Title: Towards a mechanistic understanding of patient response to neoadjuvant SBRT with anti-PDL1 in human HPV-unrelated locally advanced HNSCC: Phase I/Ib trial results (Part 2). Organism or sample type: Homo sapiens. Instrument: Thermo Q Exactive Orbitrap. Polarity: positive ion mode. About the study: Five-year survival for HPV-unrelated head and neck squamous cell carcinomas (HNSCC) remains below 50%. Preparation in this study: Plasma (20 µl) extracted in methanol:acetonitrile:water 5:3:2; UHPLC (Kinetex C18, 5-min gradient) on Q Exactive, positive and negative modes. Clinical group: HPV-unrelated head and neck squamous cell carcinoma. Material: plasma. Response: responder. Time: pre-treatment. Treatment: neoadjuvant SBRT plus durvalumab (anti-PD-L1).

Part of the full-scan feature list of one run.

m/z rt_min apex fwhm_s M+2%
70.029 1.26 4.9e4 14 -
117.066 1.26 4.8e4 42 -
128.019 1.26 4.7e4 39 -
86.084 1.26 3.0e4 14 -
133.097 1.26 2.9e4 9 -
99.092 1.26 2.7e4 11 -
135.925 1.26 2.6e4 3 -
179.093 1.27 3.8e4 19 -
227.200 1.27 2.9e4 9 -
107.019 1.28 2.2e4 3 -
153.937 1.29 2.5e4 2 -
335.977 1.29 2.2e4 3 -
138.980 1.29 3.0e4 6 -
307.889 1.29 2.2e4 3 -
140.082 1.30 4.3e4 34 -
117.980 1.31 2.3e4 3 -
223.096 1.31 2.2e4 9 -
116.972 1.31 2.1e5 49 -
161.970 1.31 1.9e5 48 -
131.974 1.31 1.8e5 48 -
163.965 1.31 7.1e4 48 -
99.014 1.31 5.5e4 3 -
98.955 1.31 3.0e4 21 -
303.921 1.31 3.0e4 25 -
91.050 1.31 2.7e4 8 -
99.080 1.31 2.3e4 3 -
111.044 1.31 2.2e4 6 -
159.969 1.32 2.1e5 47 -
130.966 1.32 1.4e5 41 -
180.950 1.32 4.8e4 14 -
214.988 1.32 2.5e4 3 -
125.060 1.32 2.2e4 5 -
237.945 1.32 1.9e4 4 -
132.035 1.32 4.6e4 7 -
127.075 1.32 4.2e4 3 -
169.997 1.32 2.9e4 12 -
149.953 1.33 1.2e5 18 -
176.013 1.33 1.0e5 39 -
163.998 1.33 2.9e4 9 -
75.935 1.33 2.3e4 3 -
122.547 1.34 8.8e4 9 -
131.534 1.34 4.1e5 4 -
133.975 1.34 1.2e5 49 -
141.979 1.34 1.1e5 20 -
73.065 1.34 3.6e4 46 -
208.190 1.34 3.5e4 5 -
164.995 1.34 3.3e4 8 -
295.988 1.34 2.4e4 7 -
96.961 1.34 2.1e4 5 -
134.972 1.35 3.7e5 48 -
190.979 1.35 2.5e5 14 -
190.993 1.35 2.2e5 14 -
131.082 1.35 1.4e5 16 -
192.976 1.35 1.3e5 17 -
194.975 1.35 1.0e5 11 -
193.965 1.35 7.1e4 36 -
119.081 1.35 7.1e4 16 -
111.092 1.35 6.0e4 16 -
167.963 1.35 5.6e4 12 -
182.948 1.35 5.3e4 11 -
153.948 1.35 5.2e4 16 -
99.014 1.35 5.0e4 3 -
102.066 1.35 4.6e4 11 -
101.012 1.35 4.2e4 5 -
136.062 1.35 4.0e4 31 -
384.965 1.35 3.6e4 12 -
703.825 1.35 3.0e4 3 -
132.066 1.35 3.0e4 13 -
169.960 1.35 3.0e4 10 -
201.972 1.35 2.9e4 9 -
97.040 1.35 2.7e4 15 -
270.900 1.35 2.5e4 3 -
232.154 1.35 2.4e4 10 -
533.937 1.35 2.8e5 17 -
117.970 1.35 1.8e5 49 -
151.950 1.35 7.5e4 15 -
149.940 1.35 5.8e4 37 -
118.978 1.35 4.1e4 47 -
170.961 1.35 2.6e4 2 -
123.080 1.35 2.6e4 12 -
162.998 1.36 3.5e5 14 -
114.971 1.36 3.3e4 25 -
70.492 1.36 2.5e4 3 -
137.096 1.36 2.2e4 5 -
156.966 1.37 4.5e4 37 -
76.076 1.37 2.4e4 5 -
101.011 1.38 2.5e4 2 -
138.986 1.38 1.8e5 22 -
167.977 1.38 1.4e5 17 -
148.977 1.38 1.3e5 38 -
140.982 1.38 1.1e5 20 -
103.087 1.38 6.6e4 18 -
135.970 1.38 6.1e4 49 -
408.041 1.38 4.7e4 12 -
577.927 1.38 3.4e4 5 -
189.997 1.38 3.1e4 5 -
138.480 1.38 3.0e4 10 -
113.107 1.38 2.5e4 9 -
133.097 1.38 2.5e4 2 -
176.972 1.39 1.2e5 30 -
161.003 1.39 3.9e4 12 -
249.040 1.39 3.2e4 9 -
208.039 1.39 2.4e4 5 -
162.002 1.40 3.5e4 13 -
77.999 1.40 2.8e4 15 -
124.977 1.40 2.5e4 3 -
173.117 1.40 2.3e4 3 -
123.117 1.40 2.3e4 3 -
108.517 1.40 2.5e5 49 -
116.966 1.41 7.3e4 19 -
182.022 1.41 3.5e4 31 -
204.967 1.41 3.1e4 7 -
94.065 1.41 2.7e4 6 -
123.080 1.41 2.6e4 2 -
124.097 1.41 2.5e4 10 -
531.922 1.41 2.3e4 3 -
99.014 1.41 4.6e4 3 -
153.936 1.41 2.1e4 4 -
96.515 1.42 3.2e4 24 -
101.011 1.42 2.7e4 3 -
227.200 1.43 2.6e4 13 -
138.980 1.43 2.6e4 10 -
151.075 1.43 2.2e4 3 -
103.956 1.43 2.3e4 7 -
153.127 1.44 3.5e4 27 -
188.998 1.44 2.3e4 2 -
125.060 1.44 2.3e4 4 -
155.994 1.44 4.8e4 16 -
111.044 1.44 2.6e4 2 -
235.169 1.46 3.3e4 5 -
356.009 1.46 3.1e4 14 -
193.989 1.47 2.8e4 12 -
224.988 1.47 2.7e4 16 -
187.008 1.47 2.5e4 4 -
200.996 1.47 2.4e4 2 -
104.107 1.48 3.2e5 14 -
117.102 1.48 8.4e4 13 -
162.149 1.48 6.6e4 13 -
148.097 1.48 6.5e4 17 -
127.123 1.48 5.9e4 13 -
208.045 1.48 5.9e4 21 -
79.018 1.48 5.6e4 46 -
369.351 1.48 3.3e4 12 -
139.087 1.48 3.2e4 5 -
70.492 1.48 3.1e4 6 -
146.081 1.48 2.7e4 4 -
209.011 1.49 2.6e4 7 -
152.071 1.49 2.9e4 21 -
101.011 1.50 3.0e4 6 -
116.524 1.50 2.6e4 7 -
120.102 1.50 5.1e4 15 -
156.981 1.50 4.1e4 32 -
727.708 1.50 3.1e4 4 -
94.065 1.50 2.7e4 2 -
101.079 1.51 1.3e5 21 -
236.074 1.51 1.0e5 28 -
145.134 1.51 9.2e4 12 -
128.107 1.51 9.1e4 22 -
143.118 1.51 8.9e4 15 -
236.039 1.51 8.2e4 22 -
144.138 1.51 7.8e4 16 -
207.016 1.51 7.0e4 24 -
160.133 1.51 4.7e4 14 -
181.033 1.51 4.7e4 14 -
749.698 1.51 4.4e4 14 -
250.038 1.51 3.7e4 19 -
205.016 1.51 3.5e4 19 -
266.086 1.51 3.4e4 13 -
185.153 1.51 3.3e4 14 -
132.035 1.51 3.2e4 7 -
83.085 1.51 3.1e4 14 -
184.026 1.51 3.0e4 7 -
704.673 1.51 3.0e4 5 -
216.019 1.51 2.9e4 3 -
125.060 1.51 2.7e4 4 -
103.054 1.51 2.6e4 3 -
171.138 1.51 2.5e4 3 -
828.783 1.51 2.4e4 3 -
223.096 1.51 2.4e4 3 -
167.090 1.52 1.9e5 8 -
122.534 1.52 5.3e4 15 -
222.081 1.52 4.6e4 11 -
122.060 1.52 3.4e4 45 -
118.065 1.52 3.3e4 17 -
183.029 1.52 3.1e4 4 -
125.107 1.52 1.6e5 17 -
109.515 1.52 1.1e5 29 -
99.044 1.52 1.1e5 57 -
224.076 1.53 3.8e5 14 -
252.071 1.53 3.6e5 17 -
210.024 1.53 1.6e5 18 -
209.092 1.53 8.8e4 8 -
155.993 1.53 4.3e4 7 -
221.060 1.53 4.0e4 22 -
99.080 1.53 3.8e4 22 -
189.980 1.53 3.4e4 18 -
137.096 1.53 3.1e4 8 -
195.138 1.53 3.1e4 2 -
156.102 1.53 2.8e4 5 -
251.074 1.53 4.0e4 14 -
153.127 1.53 3.4e4 12 -
205.045 1.53 3.3e4 12 -
241.216 1.53 2.9e4 12 -
779.855 1.54 2.4e5 6 -
229.055 1.54 6.9e4 15 -
539.868 1.54 6.6e4 7 -
142.123 1.54 5.2e4 20 -
489.883 1.54 5.0e4 13 -
159.113 1.54 4.0e4 13 -
220.051 1.54 3.6e4 34 -
226.073 1.54 3.4e4 12 -
249.040 1.54 3.3e4 2 -
123.117 1.54 3.0e4 2 -
130.123 1.54 3.0e4 13 -
127.087 1.54 2.9e4 10 -
187.984 1.54 2.9e4 6 -
97.065 1.54 2.6e4 4 -
748.698 1.54 8.1e4 18 -
698.729 1.54 4.1e4 11 -
703.824 1.54 4.0e4 11 -
669.702 1.54 3.8e4 9 -
126.091 1.54 3.1e4 8 -
712.722 1.54 3.0e4 4 -
156.997 1.54 2.7e4 5 -
225.079 1.54 2.5e4 3 -
707.669 1.55 4.3e4 16 -
173.117 1.55 3.0e4 5 -
377.876 1.56 6.2e4 8 -
234.133 1.56 4.1e4 19 -
253.074 1.56 2.8e4 8 -
293.910 1.56 4.5e4 16 -
254.067 1.57 2.9e4 7 -
365.869 1.57 2.7e4 4 -
111.080 1.57 2.3e4 4 -
488.879 1.57 3.9e5 18 -
233.055 1.57 3.7e5 9 -
380.010 1.57 2.1e5 23 -
235.071 1.57 1.3e5 14 -
318.956 1.57 1.1e5 9 -
362.983 1.57 1.1e5 24 -
714.701 1.57 1.1e5 13 -
674.808 1.57 9.9e4 14 -
165.031 1.57 9.8e4 52 -
652.733 1.57 8.1e4 12 -
143.930 1.57 7.8e4 35 -
722.708 1.57 7.0e4 11 -
375.878 1.57 6.8e4 7 -
747.698 1.57 5.7e4 17 -
81.070 1.57 5.3e4 55 -
109.101 1.57 4.7e4 57 -
223.080 1.57 4.5e4 16 -
589.794 1.57 4.0e4 10 -
674.756 1.57 3.8e4 13 -
118.050 1.57 3.4e4 29 -
727.707 1.57 3.3e4 5 -
115.039 1.57 3.1e4 3 -
139.963 1.57 3.1e4 7 -
85.028 1.57 3.1e4 2 -
127.112 1.57 3.0e4 5 -
235.169 1.57 2.9e4 9 -
213.185 1.57 2.7e4 2 -
356.010 1.57 2.6e4 6 -
733.726 1.57 2.4e4 2 -
717.699 1.58 3.7e5 13 -
716.701 1.58 2.1e5 12 -
731.704 1.58 8.3e4 11 -
712.751 1.58 4.0e4 10 -
132.048 1.58 3.9e4 18 -
755.703 1.58 3.2e4 8 -
83.049 1.58 2.8e4 2 -
702.749 1.58 2.8e4 8 -
192.053 1.58 5.6e4 8 -
643.235 1.58 2.3e4 2 -
141.102 1.59 5.4e4 14 -
234.059 1.59 5.1e4 7 -
92.071 1.59 4.8e4 14 -
139.087 1.59 3.3e4 9 -
554.799 1.59 2.9e4 5 -
292.912 1.60 8.9e4 11 -
504.898 1.60 4.5e4 14 -
507.912 1.60 3.3e4 8 -
112.076 1.60 2.5e4 3 -
674.834 1.60 2.8e5 9 -
377.377 1.60 1.7e5 15 -
376.878 1.60 1.2e5 9 -
757.728 1.60 7.0e4 13 44
487.870 1.60 5.6e4 8 -
537.897 1.60 5.4e4 15 -
120.025 1.60 5.1e4 9 -
759.697 1.60 4.5e4 13 -
773.715 1.60 2.6e4 2 -
88.084 1.61 9.5e4 17 -
100.087 1.61 4.2e4 5 -
706.670 1.61 3.3e4 11 -
101.096 1.61 3.2e4 19 -
444.852 1.61 3.1e4 7 -
148.039 1.61 2.8e4 3 -
195.138 1.61 2.7e4 6 -
114.066 1.61 2.7e4 7 -
381.013 1.61 2.7e4 8 -
129.066 1.61 2.6e4 6 -
140.082 1.61 2.5e4 2 -
101.011 1.63 3.7e4 7 -
153.998 1.63 2.9e4 3 -
160.097 1.63 2.8e4 4 -
235.092 1.63 2.5e4 11 -
182.022 1.63 2.4e4 3 -
367.892 1.63 2.1e4 2 -
658.739 1.64 3.9e4 14 -
142.549 1.64 2.6e4 4 -
69.070 1.65 2.8e5 20 -
106.094 1.65 3.9e4 18 -
146.117 1.65 3.8e4 15 -
146.081 1.65 2.7e4 6 -
248.042 1.65 8.1e4 19 -
245.034 1.65 6.9e4 20 -
249.040 1.65 5.6e4 7 -
208.014 1.65 4.9e4 7 -
87.100 1.65 3.3e4 5 -
209.012 1.65 2.9e4 5 -
237.087 1.66 7.4e4 24 -
132.065 1.67 3.0e4 16 -
154.936 1.67 2.7e4 4 -
828.784 1.67 2.7e4 5 -
227.983 1.67 1.1e5 6 -
155.992 1.67 4.6e4 6 -
199.169 1.67 3.9e4 46 -
165.091 1.67 2.2e4 3 -
156.102 1.67 2.1e4 3 -
351.012 1.68 4.1e4 6 -
384.965 1.68 3.4e4 4 -
157.086 1.68 3.2e4 2 -
137.964 1.68 2.3e4 3 -
132.035 1.68 5.4e4 2 -
219.019 1.68 3.3e4 9 -
344.014 1.68 3.2e4 5 -
97.040 1.68 2.9e4 9 -
262.997 1.68 2.3e4 3 -
186.956 1.69 2.3e5 35 -
289.980 1.69 1.3e5 7 -
125.071 1.69 9.0e4 6 -
315.079 1.69 4.3e4 5 -
305.967 1.69 3.3e4 3 -
101.011 1.69 3.2e4 2 -
227.200 1.69 3.1e4 8 -
223.096 1.69 2.8e4 8 -
328.983 1.69 2.8e4 3 -
129.102 1.70 8.2e4 2 -
126.055 1.70 3.0e4 16 -
137.079 1.70 2.9e4 3 -
204.967 1.70 2.7e4 2 -
241.216 1.70 2.4e4 2 -
208.133 1.70 6.1e4 2 -
313.426 1.70 5.4e4 14 -
250.075 1.70 4.4e4 16 -
138.980 1.70 2.7e4 3 -
133.101 1.71 3.4e4 42 -
220.118 1.71 3.2e5 1 -
213.098 1.71 1.1e5 1 -
214.089 1.72 4.3e5 1 -
128.951 1.72 3.6e5 50 -
137.987 1.72 3.5e5 3 -
191.978 1.72 3.3e5 2 -
171.993 1.72 3.2e5 43 -
117.959 1.72 2.8e5 51 -
148.953 1.72 2.7e5 2 -
176.953 1.72 2.4e5 8 -
243.099 1.72 2.2e5 1 -
169.977 1.72 1.6e5 8 -
192.138 1.72 1.6e5 1 -
98.961 1.72 1.6e5 6 -
112.520 1.72 1.4e5 5 -
125.972 1.72 1.3e5 6 -
281.113 1.72 1.3e5 1 -
131.962 1.72 1.2e5 1 -
165.112 1.72 1.0e5 2 -
123.040 1.72 9.7e4 5 -
354.011 1.72 8.8e4 8 -
381.985 1.72 8.5e4 7 -
203.994 1.72 7.9e4 3 -
675.832 1.72 7.7e4 4 -
166.086 1.72 7.3e4 3 -
112.967 1.72 7.2e4 7 -
149.988 1.72 7.1e4 3 -
331.007 1.72 7.1e4 7 -
79.498 1.72 7.1e4 6 -
166.991 1.72 7.0e4 4 -
183.989 1.72 6.9e4 3 -
119.957 1.72 6.1e4 5 -
155.070 1.72 6.1e4 5 -
125.964 1.72 5.7e4 4 -
337.014 1.72 5.6e4 5 -
120.081 1.72 5.5e4 1 -
81.520 1.72 5.4e4 3 -
371.019 1.72 5.3e4 7 -
332.004 1.72 5.0e4 4 -
237.954 1.72 4.9e4 8 -
87.044 1.72 4.7e4 52 -
199.180 1.72 4.6e4 14 -
354.285 1.72 4.4e4 18 -
